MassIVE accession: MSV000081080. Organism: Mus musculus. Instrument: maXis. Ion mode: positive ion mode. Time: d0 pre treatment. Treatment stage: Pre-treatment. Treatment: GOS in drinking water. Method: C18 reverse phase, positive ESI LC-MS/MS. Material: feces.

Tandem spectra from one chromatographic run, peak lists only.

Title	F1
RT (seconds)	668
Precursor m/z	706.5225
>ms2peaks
[175.140, 2]
[389.272, 4]
[409.790, 2]
[438.312, 3]
[438.815, 4]
[447.317, 2]
[467.331, 3]
[505.365, 3]
[525.373, 2]
[554.393, 2]
[563.400, 3]
[621.453, 3]
[679.505, 3]
[686.840, 9]
[687.173, 10]
[687.512, 5]
[687.844, 3]
[706.524, 100]

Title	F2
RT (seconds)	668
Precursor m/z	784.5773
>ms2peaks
[117.095, 3]
[351.247, 3]
[366.763, 3]
[380.272, 3]
[388.774, 2]
[424.294, 3]
[439.310, 3]
[446.315, 2]
[447.318, 3]
[496.353, 4]
[687.164, 2]
[720.879, 3]
[735.544, 3]
[735.666, 3]
[735.878, 9]
[736.209, 12]
[737.541, 2]
[784.578, 100]

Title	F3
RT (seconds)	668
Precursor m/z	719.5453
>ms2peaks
[175.143, 55]
[179.125, 69]
[373.261, 51]
[375.260, 58]
[389.273, 81]
[402.279, 64]
[431.301, 88]
[433.305, 52]
[438.315, 100]
[460.325, 56]
[460.830, 49]
[467.335, 47]
[489.348, 51]
[496.353, 60]
[505.364, 61]
[621.457, 49]
[665.482, 56]
[716.524, 74]

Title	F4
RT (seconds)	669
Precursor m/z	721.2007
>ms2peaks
[375.261, 1]
[402.281, 1]
[402.781, 1]
[431.304, 1]
[433.304, 1]
[438.815, 1]
[460.327, 1]
[460.831, 1]
[467.334, 2]
[489.353, 1]
[491.351, 1]
[496.858, 1]
[517.366, 1]
[518.372, 1]
[547.392, 1]
[582.413, 1]
[621.465, 1]
[721.201, 100]

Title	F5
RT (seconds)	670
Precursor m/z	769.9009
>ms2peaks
[117.096, 3]
[405.272, 4]
[431.311, 3]
[446.306, 4]
[446.811, 3]
[475.825, 3]
[489.348, 3]
[504.346, 3]
[687.501, 3]
[706.190, 3]
[706.511, 5]
[720.861, 11]
[721.198, 20]
[721.538, 14]
[721.862, 11]
[722.199, 5]
[766.892, 3]
[769.902, 100]

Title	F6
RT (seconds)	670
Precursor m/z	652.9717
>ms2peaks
[175.140, 9]
[221.022, 12]
[234.114, 10]
[338.227, 10]
[343.240, 9]
[351.749, 9]
[371.258, 10]
[374.742, 10]
[437.301, 9]
[439.303, 11]
[487.031, 9]
[548.870, 10]
[555.888, 10]
[584.917, 14]
[643.457, 20]
[644.331, 12]
[649.517, 11]
[652.971, 100]

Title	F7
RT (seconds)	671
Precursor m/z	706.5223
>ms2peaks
[313.217, 2]
[351.244, 1]
[380.266, 1]
[389.272, 1]
[409.291, 2]
[438.315, 2]
[438.810, 1]
[447.320, 2]
[467.334, 2]
[467.840, 1]
[505.366, 1]
[525.377, 2]
[554.404, 1]
[563.410, 1]
[621.454, 1]
[679.496, 2]
[687.175, 2]
[706.523, 100]

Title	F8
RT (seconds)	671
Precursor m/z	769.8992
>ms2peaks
[117.097, 3]
[359.242, 2]
[371.258, 3]
[388.268, 3]
[409.283, 4]
[467.331, 2]
[482.839, 3]
[496.360, 3]
[504.345, 3]
[533.380, 2]
[706.187, 3]
[720.864, 9]
[721.201, 11]
[721.532, 7]
[721.862, 5]
[722.187, 3]
[722.535, 2]
[769.900, 100]

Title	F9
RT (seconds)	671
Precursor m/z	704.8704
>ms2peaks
[117.099, 58]
[175.143, 50]
[186.135, 47]
[371.262, 55]
[380.266, 59]
[389.272, 84]
[409.290, 100]
[438.310, 81]
[438.819, 52]
[447.319, 60]
[467.334, 55]
[496.357, 85]
[496.854, 48]
[505.366, 71]
[525.378, 51]
[563.410, 70]
[679.500, 94]
[701.854, 62]

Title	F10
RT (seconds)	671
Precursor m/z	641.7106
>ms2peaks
[116.091, 23]
[151.091, 17]
[195.161, 16]
[195.817, 18]
[263.202, 16]
[373.249, 19]
[378.285, 16]
[395.267, 22]
[432.466, 22]
[453.816, 16]
[475.329, 26]
[483.324, 16]
[489.344, 17]
[512.884, 17]
[533.050, 19]
[592.405, 18]
[609.418, 19]
[641.714, 100]

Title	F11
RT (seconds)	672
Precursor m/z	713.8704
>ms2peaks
[344.242, 50]
[373.255, 42]
[380.267, 78]
[402.282, 40]
[431.301, 56]
[438.312, 70]
[447.319, 41]
[460.337, 64]
[489.854, 42]
[518.372, 41]
[679.500, 46]
[711.007, 61]
[711.256, 42]
[711.507, 100]
[711.766, 79]
[711.841, 45]
[712.009, 41]
[712.191, 56]

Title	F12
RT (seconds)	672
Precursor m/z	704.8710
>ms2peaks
[117.097, 75]
[186.134, 42]
[273.199, 63]
[351.250, 48]
[380.270, 60]
[389.275, 60]
[409.291, 76]
[409.796, 47]
[438.314, 74]
[438.814, 71]
[447.316, 100]
[467.337, 78]
[496.358, 68]
[505.363, 74]
[525.381, 55]
[525.883, 54]
[679.500, 78]
[702.519, 63]

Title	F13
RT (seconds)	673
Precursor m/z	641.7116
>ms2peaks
[304.153, 9]
[315.205, 11]
[325.230, 10]
[327.239, 11]
[347.881, 10]
[360.226, 11]
[373.252, 11]
[374.267, 11]
[385.940, 9]
[387.915, 9]
[431.311, 10]
[475.323, 9]
[489.341, 16]
[496.375, 16]
[498.135, 11]
[583.428, 9]
[585.692, 11]
[641.717, 100]

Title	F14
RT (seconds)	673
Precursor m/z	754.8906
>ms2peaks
[379.270, 6]
[482.339, 7]
[482.854, 9]
[505.356, 6]
[511.359, 6]
[525.374, 8]
[706.183, 23]
[706.270, 6]
[706.522, 62]
[706.859, 38]
[707.188, 18]
[707.520, 10]
[707.860, 5]
[711.256, 7]
[735.539, 6]
[735.882, 6]
[737.535, 7]
[754.887, 100]

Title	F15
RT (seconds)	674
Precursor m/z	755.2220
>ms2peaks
[117.097, 6]
[248.190, 3]
[366.260, 4]
[389.270, 3]
[424.303, 3]
[438.314, 5]
[511.368, 4]
[525.381, 4]
[541.391, 4]
[706.187, 17]
[706.522, 27]
[706.858, 35]
[707.201, 19]
[707.531, 12]
[707.861, 4]
[711.507, 4]
[722.261, 4]
[755.221, 100]

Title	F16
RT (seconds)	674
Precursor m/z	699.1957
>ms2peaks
[117.095, 36]
[157.111, 49]
[244.180, 33]
[313.214, 51]
[351.245, 38]
[380.265, 70]
[380.769, 39]
[389.275, 42]
[409.286, 55]
[438.309, 100]
[447.315, 42]
[466.328, 29]
[467.334, 62]
[467.836, 38]
[496.363, 86]
[505.367, 30]
[525.378, 29]
[554.403, 35]

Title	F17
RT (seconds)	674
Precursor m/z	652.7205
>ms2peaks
[117.098, 11]
[134.099, 14]
[145.068, 13]
[331.247, 12]
[335.235, 11]
[402.287, 11]
[406.945, 12]
[409.296, 16]
[436.984, 12]
[440.281, 12]
[487.339, 12]
[527.863, 11]
[553.375, 13]
[555.901, 16]
[606.450, 11]
[619.457, 13]
[649.471, 12]
[652.719, 100]

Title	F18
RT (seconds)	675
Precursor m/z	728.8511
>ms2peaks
[90.978, 5]
[255.067, 5]
[686.857, 5]
[687.166, 8]
[687.519, 8]
[688.992, 8]
[706.189, 83]
[706.521, 100]
[706.597, 5]
[706.694, 6]
[706.858, 66]
[707.192, 35]
[707.523, 8]
[707.875, 7]
[725.199, 6]
[725.863, 7]
[726.192, 6]
[726.504, 6]

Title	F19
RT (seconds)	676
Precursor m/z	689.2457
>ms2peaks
[81.081, 12]
[144.084, 12]
[166.106, 12]
[301.234, 12]
[373.036, 12]
[389.277, 14]
[418.252, 13]
[435.282, 13]
[460.656, 22]
[505.365, 14]
[620.454, 12]
[621.427, 12]
[652.764, 13]
[686.492, 17]
[686.839, 94]
[687.173, 100]
[687.505, 52]
[689.243, 90]

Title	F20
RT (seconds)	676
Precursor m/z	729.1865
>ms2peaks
[315.206, 5]
[373.252, 4]
[516.285, 4]
[525.872, 6]
[706.035, 5]
[706.186, 70]
[706.331, 5]
[706.522, 100]
[706.857, 64]
[707.187, 54]
[707.524, 9]
[707.857, 7]
[708.176, 6]
[711.511, 5]
[725.540, 5]
[725.862, 9]
[726.194, 8]
[726.532, 4]

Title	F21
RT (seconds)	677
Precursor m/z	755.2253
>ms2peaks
[99.086, 2]
[117.098, 2]
[186.136, 2]
[314.222, 2]
[366.255, 2]
[409.290, 2]
[438.320, 2]
[453.317, 2]
[467.331, 3]
[482.338, 2]
[482.835, 2]
[505.363, 2]
[554.409, 2]
[706.192, 9]
[706.522, 13]
[706.858, 10]
[707.191, 3]
[755.226, 100]

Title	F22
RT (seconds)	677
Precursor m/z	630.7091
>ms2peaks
[133.095, 45]
[221.023, 29]
[289.002, 28]
[315.222, 31]
[316.222, 34]
[346.748, 31]
[351.246, 29]
[373.256, 32]
[387.262, 28]
[417.286, 44]
[454.800, 29]
[467.324, 33]
[473.996, 36]
[549.391, 29]
[552.719, 29]
[569.895, 36]
[591.737, 29]
[630.705, 100]

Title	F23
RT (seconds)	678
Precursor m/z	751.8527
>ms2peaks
[395.275, 8]
[419.291, 10]
[424.295, 16]
[438.316, 10]
[447.322, 9]
[467.340, 11]
[482.340, 12]
[511.363, 12]
[511.861, 10]
[540.388, 8]
[706.190, 82]
[706.521, 100]
[706.857, 68]
[707.192, 31]
[737.536, 9]
[749.542, 8]
[749.877, 13]
[750.220, 13]

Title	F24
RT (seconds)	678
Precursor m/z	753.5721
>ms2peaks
[117.097, 10]
[313.216, 10]
[389.274, 11]
[424.293, 9]
[438.306, 12]
[453.315, 10]
[482.348, 19]
[505.369, 11]
[511.363, 13]
[511.857, 10]
[583.431, 9]
[706.190, 100]
[706.523, 88]
[706.859, 76]
[707.196, 44]
[707.856, 14]
[709.510, 9]
[750.223, 10]

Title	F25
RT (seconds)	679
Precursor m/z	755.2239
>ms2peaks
[351.250, 1]
[380.265, 1]
[389.271, 1]
[409.291, 2]
[424.296, 2]
[447.320, 2]
[453.323, 3]
[453.815, 2]
[482.341, 2]
[496.357, 2]
[540.385, 2]
[706.185, 6]
[706.526, 8]
[706.863, 6]
[707.192, 3]
[707.521, 3]
[737.544, 3]
[755.224, 100]

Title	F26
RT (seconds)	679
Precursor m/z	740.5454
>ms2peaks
[157.131, 5]
[163.008, 4]
[208.146, 7]
[409.294, 7]
[447.317, 5]
[467.343, 5]
[489.342, 5]
[530.282, 4]
[563.409, 5]
[605.925, 5]
[720.867, 5]
[721.199, 11]
[721.535, 9]
[721.861, 5]
[722.560, 6]
[723.523, 5]
[735.569, 5]
[740.546, 100]

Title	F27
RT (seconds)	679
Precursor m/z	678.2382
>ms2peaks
[327.246, 11]
[351.744, 13]
[373.253, 15]
[447.314, 11]
[450.988, 10]
[455.330, 10]
[464.659, 10]
[548.384, 12]
[548.896, 11]
[582.440, 10]
[590.407, 10]
[641.957, 15]
[663.709, 18]
[666.755, 10]
[672.171, 12]
[674.732, 18]
[676.715, 13]
[678.239, 100]

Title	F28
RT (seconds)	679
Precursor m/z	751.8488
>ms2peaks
[175.145, 16]
[389.271, 14]
[409.288, 23]
[424.798, 16]
[453.315, 21]
[453.822, 14]
[505.366, 16]
[511.366, 16]
[540.386, 13]
[569.407, 13]
[612.443, 14]
[706.186, 89]
[706.524, 100]
[706.857, 79]
[707.189, 46]
[707.529, 16]
[749.879, 17]
[750.206, 27]

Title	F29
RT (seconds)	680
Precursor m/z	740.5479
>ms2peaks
[117.100, 3]
[179.127, 3]
[342.235, 3]
[409.289, 3]
[433.297, 3]
[438.811, 2]
[460.331, 5]
[467.335, 3]
[489.338, 4]
[496.380, 3]
[563.409, 3]
[605.435, 3]
[720.858, 7]
[721.195, 7]
[737.027, 3]
[737.073, 3]
[737.537, 3]
[740.548, 100]

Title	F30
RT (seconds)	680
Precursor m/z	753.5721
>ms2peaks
[117.097, 14]
[157.114, 15]
[186.139, 14]
[409.288, 13]
[419.279, 14]
[424.296, 15]
[438.315, 18]
[467.330, 16]
[482.337, 13]
[496.357, 17]
[540.885, 11]
[706.106, 12]
[706.190, 100]
[706.524, 88]
[706.859, 44]
[707.195, 34]
[707.525, 15]
[750.548, 18]

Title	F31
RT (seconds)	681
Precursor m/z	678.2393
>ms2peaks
[90.983, 11]
[180.111, 9]
[357.901, 11]
[403.277, 14]
[424.291, 13]
[431.967, 11]
[439.307, 11]
[463.327, 9]
[478.656, 9]
[484.003, 9]
[534.358, 10]
[540.377, 9]
[567.046, 10]
[599.938, 9]
[627.471, 12]
[632.811, 10]
[643.962, 9]
[678.239, 100]

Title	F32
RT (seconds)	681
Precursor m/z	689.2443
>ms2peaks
[364.259, 13]
[368.730, 14]
[373.906, 15]
[402.347, 14]
[426.304, 14]
[431.963, 17]
[467.331, 14]
[468.317, 13]
[483.363, 15]
[599.101, 15]
[603.180, 14]
[620.449, 15]
[621.438, 21]
[686.499, 44]
[686.844, 64]
[687.170, 62]
[687.506, 33]
[689.247, 100]

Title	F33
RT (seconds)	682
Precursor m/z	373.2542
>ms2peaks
[109.107, 12]
[120.097, 16]
[151.011, 16]
[164.096, 14]
[178.973, 13]
[243.028, 13]
[243.152, 12]
[313.215, 13]
[314.227, 15]
[317.279, 14]
[325.225, 15]
[327.171, 13]
[327.244, 100]
[328.246, 21]
[329.238, 13]
[349.150, 11]
[355.259, 12]
[371.283, 15]

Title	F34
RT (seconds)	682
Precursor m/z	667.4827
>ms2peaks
[158.973, 19]
[203.077, 10]
[203.758, 10]
[226.964, 12]
[379.791, 10]
[424.295, 11]
[436.298, 11]
[439.305, 18]
[446.794, 10]
[452.319, 11]
[455.300, 11]
[509.357, 10]
[524.362, 10]
[525.386, 10]
[600.429, 16]
[662.614, 11]
[663.482, 10]
[667.483, 100]

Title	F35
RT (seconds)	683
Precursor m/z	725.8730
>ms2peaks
[175.140, 4]
[371.262, 5]
[409.296, 4]
[438.320, 5]
[445.306, 4]
[447.317, 5]
[467.338, 6]
[495.344, 4]
[505.363, 4]
[682.499, 4]
[689.737, 4]
[706.188, 26]
[706.524, 24]
[706.862, 13]
[707.192, 7]
[722.777, 10]
[722.871, 4]
[725.872, 100]

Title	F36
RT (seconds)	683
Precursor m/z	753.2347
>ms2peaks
[117.097, 18]
[201.133, 14]
[380.258, 14]
[419.282, 14]
[424.293, 19]
[424.794, 13]
[467.347, 22]
[496.854, 16]
[505.375, 14]
[511.363, 16]
[518.374, 17]
[598.426, 12]
[706.188, 76]
[706.521, 100]
[706.857, 55]
[707.185, 19]
[750.226, 16]
[750.560, 17]

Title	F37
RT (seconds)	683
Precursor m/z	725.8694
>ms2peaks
[175.142, 3]
[380.263, 4]
[389.270, 4]
[409.284, 3]
[438.313, 4]
[447.318, 3]
[467.326, 3]
[496.358, 4]
[496.859, 4]
[505.359, 4]
[525.373, 4]
[563.404, 4]
[706.187, 12]
[706.519, 15]
[706.850, 11]
[707.190, 5]
[707.516, 3]
[725.870, 100]

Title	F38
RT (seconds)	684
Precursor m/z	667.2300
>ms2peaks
[226.966, 10]
[255.086, 8]
[351.307, 8]
[352.740, 8]
[373.238, 10]
[425.269, 8]
[430.958, 9]
[435.659, 9]
[461.330, 9]
[487.682, 9]
[490.350, 9]
[519.354, 8]
[526.364, 8]
[532.375, 8]
[553.923, 8]
[563.410, 10]
[584.921, 13]
[667.228, 100]

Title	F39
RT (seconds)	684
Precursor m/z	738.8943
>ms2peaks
[335.239, 56]
[375.259, 63]
[402.276, 76]
[409.287, 92]
[431.304, 65]
[438.307, 57]
[447.324, 79]
[467.832, 77]
[489.342, 88]
[496.360, 65]
[518.375, 80]
[518.865, 68]
[679.501, 66]
[735.204, 64]
[735.868, 77]
[736.525, 99]
[736.770, 91]
[737.029, 100]

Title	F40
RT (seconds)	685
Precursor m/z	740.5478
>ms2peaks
[117.098, 1]
[186.134, 2]
[331.228, 2]
[380.264, 2]
[390.274, 1]
[430.295, 1]
[431.306, 2]
[431.802, 1]
[438.308, 2]
[447.313, 2]
[467.331, 2]
[496.352, 2]
[505.362, 2]
[518.367, 2]
[525.380, 1]
[576.925, 2]
[665.479, 1]
[740.547, 100]

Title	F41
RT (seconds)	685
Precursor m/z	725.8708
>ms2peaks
[186.133, 2]
[351.248, 2]
[380.271, 2]
[409.289, 3]
[437.312, 2]
[438.312, 4]
[447.317, 2]
[467.335, 2]
[467.839, 2]
[496.358, 4]
[505.358, 3]
[516.367, 2]
[525.874, 2]
[621.457, 2]
[706.184, 6]
[706.525, 3]
[707.184, 2]
[725.870, 100]

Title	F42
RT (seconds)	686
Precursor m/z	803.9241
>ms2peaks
[417.284, 5]
[468.837, 4]
[482.346, 5]
[511.867, 4]
[526.364, 7]
[583.416, 5]
[700.513, 4]
[714.498, 4]
[725.535, 5]
[737.720, 4]
[740.216, 5]
[746.993, 4]
[754.898, 6]
[755.221, 15]
[755.558, 5]
[755.897, 5]
[756.584, 4]
[803.921, 100]

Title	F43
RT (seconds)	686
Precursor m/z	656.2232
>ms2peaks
[108.088, 11]
[151.090, 9]
[373.774, 11]
[387.253, 10]
[395.797, 11]
[424.799, 15]
[468.820, 12]
[483.845, 9]
[497.351, 15]
[525.390, 14]
[541.392, 14]
[548.885, 10]
[553.386, 10]
[605.434, 13]
[619.953, 10]
[651.539, 10]
[654.644, 11]
[656.222, 100]

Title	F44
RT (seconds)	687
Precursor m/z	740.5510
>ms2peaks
[117.098, 3]
[197.126, 1]
[380.265, 2]
[389.275, 1]
[409.291, 2]
[431.307, 3]
[433.302, 2]
[438.817, 2]
[460.332, 1]
[467.842, 1]
[489.347, 2]
[525.382, 2]
[547.392, 2]
[607.445, 1]
[679.506, 1]
[737.031, 2]
[737.281, 2]
[740.551, 100]

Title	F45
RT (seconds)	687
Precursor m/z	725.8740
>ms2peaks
[186.136, 2]
[371.263, 2]
[380.269, 2]
[389.272, 1]
[409.293, 3]
[438.317, 1]
[447.318, 3]
[467.336, 2]
[467.837, 2]
[496.359, 2]
[496.861, 1]
[554.405, 1]
[563.409, 1]
[583.422, 1]
[621.460, 1]
[679.504, 2]
[706.186, 2]
[725.874, 100]

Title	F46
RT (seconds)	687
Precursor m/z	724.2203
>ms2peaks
[313.217, 45]
[322.219, 52]
[351.245, 43]
[380.774, 51]
[389.274, 42]
[438.313, 78]
[447.320, 58]
[466.324, 52]
[467.336, 67]
[496.362, 61]
[496.863, 44]
[525.383, 94]
[525.886, 45]
[563.414, 100]
[621.453, 46]
[679.500, 49]
[720.865, 53]
[721.198, 66]

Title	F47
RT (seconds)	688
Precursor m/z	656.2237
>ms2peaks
[107.973, 8]
[133.091, 12]
[208.993, 9]
[267.192, 9]
[380.263, 10]
[381.256, 13]
[402.926, 9]
[445.303, 10]
[447.310, 13]
[468.826, 10]
[469.662, 9]
[482.339, 12]
[491.345, 12]
[554.382, 9]
[568.435, 9]
[600.874, 10]
[654.481, 11]
[656.224, 100]

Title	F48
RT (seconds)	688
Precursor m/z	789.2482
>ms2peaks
[147.017, 3]
[252.181, 3]
[318.240, 3]
[351.741, 4]
[438.317, 4]
[505.363, 3]
[512.953, 3]
[533.378, 4]
[569.414, 4]
[725.542, 3]
[740.209, 7]
[740.550, 15]
[740.885, 20]
[741.208, 6]
[741.904, 4]
[753.524, 3]
[770.045, 3]
[789.250, 100]

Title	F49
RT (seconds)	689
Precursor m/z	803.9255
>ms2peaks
[56.919, 6]
[206.152, 6]
[318.084, 6]
[350.247, 6]
[352.229, 6]
[439.302, 7]
[468.828, 9]
[526.381, 8]
[554.900, 10]
[576.439, 6]
[661.482, 6]
[703.743, 7]
[713.762, 8]
[740.218, 6]
[750.112, 8]
[754.891, 13]
[783.865, 8]
[803.925, 100]

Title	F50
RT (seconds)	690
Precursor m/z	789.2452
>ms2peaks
[157.129, 5]
[380.266, 6]
[410.791, 7]
[446.316, 5]
[464.318, 5]
[467.330, 5]
[524.350, 4]
[533.376, 5]
[643.384, 4]
[725.549, 6]
[725.865, 4]
[740.212, 7]
[740.543, 15]
[740.881, 11]
[741.215, 7]
[741.548, 8]
[741.872, 6]
[789.246, 100]

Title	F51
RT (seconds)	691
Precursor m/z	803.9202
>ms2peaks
[294.956, 8]
[352.228, 8]
[385.127, 8]
[413.058, 10]
[437.315, 9]
[439.801, 10]
[555.913, 9]
[627.931, 8]
[700.479, 9]
[706.842, 10]
[725.532, 10]
[726.202, 8]
[726.854, 9]
[732.242, 9]
[755.344, 10]
[760.933, 9]
[799.023, 9]
[803.920, 100]

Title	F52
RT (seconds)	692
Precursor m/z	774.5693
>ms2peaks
[361.235, 4]
[409.290, 5]
[424.294, 4]
[431.311, 4]
[438.317, 5]
[481.337, 4]
[482.347, 3]
[482.839, 3]
[554.905, 6]
[725.535, 23]
[725.729, 4]
[725.867, 27]
[726.202, 36]
[726.533, 14]
[726.871, 10]
[727.200, 5]
[755.204, 3]
[774.571, 100]

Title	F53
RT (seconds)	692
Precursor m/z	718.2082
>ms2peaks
[117.096, 41]
[313.216, 51]
[371.265, 52]
[380.269, 50]
[380.766, 45]
[409.289, 100]
[409.783, 46]
[438.309, 84]
[447.315, 44]
[467.333, 52]
[467.835, 47]
[496.354, 68]
[525.380, 68]
[525.882, 43]
[554.397, 40]
[612.451, 40]
[714.763, 43]
[715.012, 50]

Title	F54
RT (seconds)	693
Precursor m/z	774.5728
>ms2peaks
[395.273, 3]
[409.283, 3]
[438.309, 4]
[481.330, 3]
[482.335, 4]
[496.858, 3]
[525.380, 3]
[540.380, 3]
[560.396, 3]
[706.540, 3]
[725.536, 14]
[725.873, 24]
[725.946, 3]
[726.206, 14]
[726.536, 16]
[726.878, 8]
[739.550, 3]
[774.572, 100]

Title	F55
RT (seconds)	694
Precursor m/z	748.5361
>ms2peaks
[87.054, 7]
[359.716, 6]
[460.324, 7]
[630.967, 6]
[681.481, 6]
[703.764, 6]
[725.541, 100]
[725.874, 87]
[726.097, 6]
[726.205, 72]
[726.541, 25]
[726.870, 18]
[726.940, 9]
[727.213, 11]
[730.638, 7]
[744.874, 6]
[745.557, 8]
[745.888, 7]

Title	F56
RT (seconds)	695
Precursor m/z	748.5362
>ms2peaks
[373.252, 8]
[379.268, 5]
[467.844, 8]
[608.450, 5]
[692.486, 6]
[703.744, 6]
[725.537, 66]
[725.870, 100]
[726.205, 52]
[726.543, 30]
[726.688, 5]
[726.873, 17]
[727.212, 7]
[744.552, 7]
[744.889, 21]
[745.220, 13]
[745.549, 17]
[746.225, 7]

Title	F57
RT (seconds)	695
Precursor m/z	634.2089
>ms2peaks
[226.968, 16]
[383.259, 10]
[388.770, 10]
[399.199, 15]
[411.272, 10]
[432.290, 10]
[460.306, 12]
[467.836, 15]
[499.023, 13]
[525.892, 13]
[526.348, 10]
[554.416, 10]
[560.466, 10]
[596.233, 14]
[608.362, 10]
[631.452, 16]
[632.391, 11]
[634.211, 100]

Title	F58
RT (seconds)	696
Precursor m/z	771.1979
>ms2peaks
[157.138, 14]
[380.776, 10]
[447.317, 12]
[477.333, 9]
[511.372, 15]
[525.874, 9]
[540.884, 11]
[554.402, 9]
[621.443, 9]
[725.535, 77]
[725.872, 100]
[725.993, 9]
[726.210, 66]
[726.277, 11]
[726.542, 33]
[726.880, 22]
[768.890, 12]
[769.548, 10]

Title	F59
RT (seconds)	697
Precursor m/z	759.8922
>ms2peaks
[117.095, 6]
[176.147, 4]
[221.022, 4]
[243.173, 5]
[389.283, 5]
[431.305, 7]
[438.307, 6]
[467.831, 6]
[496.364, 6]
[496.858, 7]
[505.368, 5]
[576.917, 6]
[645.698, 5]
[666.987, 5]
[724.266, 4]
[740.219, 9]
[740.533, 10]
[759.895, 100]

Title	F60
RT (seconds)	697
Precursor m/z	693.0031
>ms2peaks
[329.228, 16]
[357.250, 16]
[373.262, 17]
[395.275, 16]
[431.954, 18]
[461.335, 19]
[476.314, 17]
[482.338, 19]
[483.846, 27]
[577.084, 17]
[582.915, 20]
[641.059, 19]
[645.284, 17]
[656.243, 16]
[656.472, 16]
[690.825, 23]
[691.490, 27]
[693.004, 100]
